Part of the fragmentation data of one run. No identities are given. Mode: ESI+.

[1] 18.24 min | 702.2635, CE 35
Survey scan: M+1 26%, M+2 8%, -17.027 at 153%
531.3824 100
654.1482 56
526.2712 24
529.7203 15
360.1963 11
491.6695 9

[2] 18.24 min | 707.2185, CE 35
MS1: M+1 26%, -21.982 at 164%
365.1750 100
366.2281 25

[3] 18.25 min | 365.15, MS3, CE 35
305.2443 100
347.2234 68
203.1233 11
245.0256 7
261.8052 3

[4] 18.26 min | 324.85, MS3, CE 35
307.0900 100
163.0830 62
288.8987 31
271.2640 20

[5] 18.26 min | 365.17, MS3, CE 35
347.2955 100
305.2595 79
348.3499 18
185.1262 14
203.0142 12
204.1483 8
306.1743 7

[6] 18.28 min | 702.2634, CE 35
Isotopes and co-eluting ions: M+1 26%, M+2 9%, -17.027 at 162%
530.8312 100
672.6566 27
580.1922 26
360.1841 14
685.1572 7
700.1255 6
481.5530 5
325.1071 4

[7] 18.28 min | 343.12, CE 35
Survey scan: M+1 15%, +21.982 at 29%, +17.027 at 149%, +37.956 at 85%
324.9728 100
324.2173 11
162.9837 8
306.8739 3
180.9268 3
306.0809 3
274.0743 3
288.9836 2

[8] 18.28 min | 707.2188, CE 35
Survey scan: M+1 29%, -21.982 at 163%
365.2404 100
366.2250 33
536.6465 5
506.1464 3

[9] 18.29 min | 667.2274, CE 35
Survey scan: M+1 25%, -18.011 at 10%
486.9140 100
649.0689 54
325.1829 23
225.2559 19
543.8876 18
306.7490 14
603.1439 13
571.2471 8

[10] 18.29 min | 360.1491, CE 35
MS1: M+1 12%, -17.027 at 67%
343.8275 100
353.1367 21
326.0607 19
307.7432 12
325.1700 6
271.9788 5
301.1328 5
305.9380 4
241.1858 3
288.9610 2
349.9087 2
283.9298 2

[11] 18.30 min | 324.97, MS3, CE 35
270.7005 100

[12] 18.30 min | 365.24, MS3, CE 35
305.2527 100
347.2097 98
348.2257 54
185.0603 21
306.1882 21
356.6447 16
143.7851 9
202.8268 8
329.0287 7
275.3693 5
185.7431 2

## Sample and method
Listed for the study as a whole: food metagenome, blank sample
MS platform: LTQ-FT (Thermo Fisher Scientific)
This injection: food: Yogurt; organism: food metagenome
Project: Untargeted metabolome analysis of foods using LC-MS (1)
